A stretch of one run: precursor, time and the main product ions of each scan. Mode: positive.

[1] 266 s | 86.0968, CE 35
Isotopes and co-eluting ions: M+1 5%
57.0343 3
69.0708 8
86.0969 100

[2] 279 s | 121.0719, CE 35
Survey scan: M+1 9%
61.0403 100

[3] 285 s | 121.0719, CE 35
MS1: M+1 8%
61.0405 32
62.0438 26
63.0445 27
100.0246 85
118.0349 100

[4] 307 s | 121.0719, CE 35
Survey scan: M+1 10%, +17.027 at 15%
82.0141 11
100.0246 82
113.0134 10
118.0351 100

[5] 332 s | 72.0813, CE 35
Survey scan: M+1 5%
53.0393 2
55.0549 4
56.0503 4
57.0580 25
72.0813 100

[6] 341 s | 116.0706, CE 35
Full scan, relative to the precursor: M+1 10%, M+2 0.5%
70.0657 100
116.0707 46

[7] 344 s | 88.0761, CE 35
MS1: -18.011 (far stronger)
70.0657 13
72.0813 100
72.6002 10

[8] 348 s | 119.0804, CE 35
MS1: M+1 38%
71.0691 3
72.0724 87
73.0757 100
73.0845 25
119.0810 87

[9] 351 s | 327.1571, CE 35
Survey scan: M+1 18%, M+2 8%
212.0946 100

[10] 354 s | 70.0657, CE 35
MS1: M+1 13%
68.0500 1
70.0657 100

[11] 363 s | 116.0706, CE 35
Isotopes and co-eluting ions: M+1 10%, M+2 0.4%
70.0657 100
116.0707 46

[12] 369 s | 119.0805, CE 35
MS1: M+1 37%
71.0691 2
72.0724 88
73.0757 100
119.0808 93

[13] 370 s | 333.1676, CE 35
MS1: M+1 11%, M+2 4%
212.0947 100

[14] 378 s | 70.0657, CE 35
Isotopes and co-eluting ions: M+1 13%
68.0501 2
70.0658 100

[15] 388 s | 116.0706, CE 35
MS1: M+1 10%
70.0657 100
116.0707 44

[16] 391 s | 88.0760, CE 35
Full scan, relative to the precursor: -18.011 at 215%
51.8371 8
54.0030 8
57.0406 9
62.6465 10
64.6530 10
72.0814 100

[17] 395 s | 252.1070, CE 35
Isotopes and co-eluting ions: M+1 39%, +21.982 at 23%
85.0289 41
86.0604 81
90.0554 100
97.0287 29
102.0553 26
127.0388 23
132.0654 87
143.0574 27
168.0656 16
170.0807 47
173.0806 29
188.0918 55
216.0865 93
217.1069 18

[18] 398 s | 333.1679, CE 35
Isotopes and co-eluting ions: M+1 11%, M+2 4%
212.0947 100

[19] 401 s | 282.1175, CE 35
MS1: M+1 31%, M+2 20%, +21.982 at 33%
74.0606 26
85.0288 19
97.0287 13
98.0603 23
102.0552 37
116.0707 24
120.0655 100
127.0388 10
144.0653 30
162.0759 27
186.0757 11
198.0759 10
200.0915 9
246.0970 17

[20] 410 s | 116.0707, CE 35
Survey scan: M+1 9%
70.0657 100
116.0707 46

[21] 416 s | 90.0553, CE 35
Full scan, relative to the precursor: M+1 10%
56.0268 9
72.0814 77
90.0553 100

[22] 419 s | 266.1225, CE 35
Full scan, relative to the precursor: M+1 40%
85.0289 38
86.0605 40
87.0445 62
97.0287 23
98.0604 41
104.0709 100
127.0390 19
128.0706 56
146.0810 57
182.0811 41
194.0809 17
212.0915 19
230.1020 66
248.1125 56

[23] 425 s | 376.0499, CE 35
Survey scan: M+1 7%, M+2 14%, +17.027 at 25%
108.0116 2
126.0219 100

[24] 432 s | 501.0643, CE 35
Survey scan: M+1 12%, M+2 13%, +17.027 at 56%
126.0219 100
251.0363 5

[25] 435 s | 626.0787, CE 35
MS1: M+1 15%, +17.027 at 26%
126.0219 100
251.0363 29

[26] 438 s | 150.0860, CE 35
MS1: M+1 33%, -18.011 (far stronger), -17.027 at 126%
86.0515 54
87.0549 27
103.0780 5
104.0619 3
104.0813 3
133.0598 100
150.0863 8

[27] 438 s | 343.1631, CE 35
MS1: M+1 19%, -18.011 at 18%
90.0553 3
93.0654 3
132.0767 33
212.0947 100

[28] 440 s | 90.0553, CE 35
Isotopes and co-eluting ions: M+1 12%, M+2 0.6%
51.7843 4
60.6085 5
81.5164 6
82.5312 6
86.1635 7
90.0554 100

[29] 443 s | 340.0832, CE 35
54.9438 6
55.9001 6
90.0553 100
126.0219 34

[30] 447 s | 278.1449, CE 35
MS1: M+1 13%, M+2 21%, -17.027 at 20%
90.0554 13
132.0766 100
163.0613 3

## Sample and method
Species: Mus musculus
Acquired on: Thermo Q Exactive Orbitrap
Study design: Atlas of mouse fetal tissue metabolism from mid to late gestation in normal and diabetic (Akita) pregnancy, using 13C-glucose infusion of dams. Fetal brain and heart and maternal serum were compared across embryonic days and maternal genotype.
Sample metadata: material: fetal brain; health: diabetic pregnancy (hyperglycemic); time: embryonic day 15; genotype: Akita diabetic dam; treatment: 13C-glucose infusion of dam for 3 hours
Dataset: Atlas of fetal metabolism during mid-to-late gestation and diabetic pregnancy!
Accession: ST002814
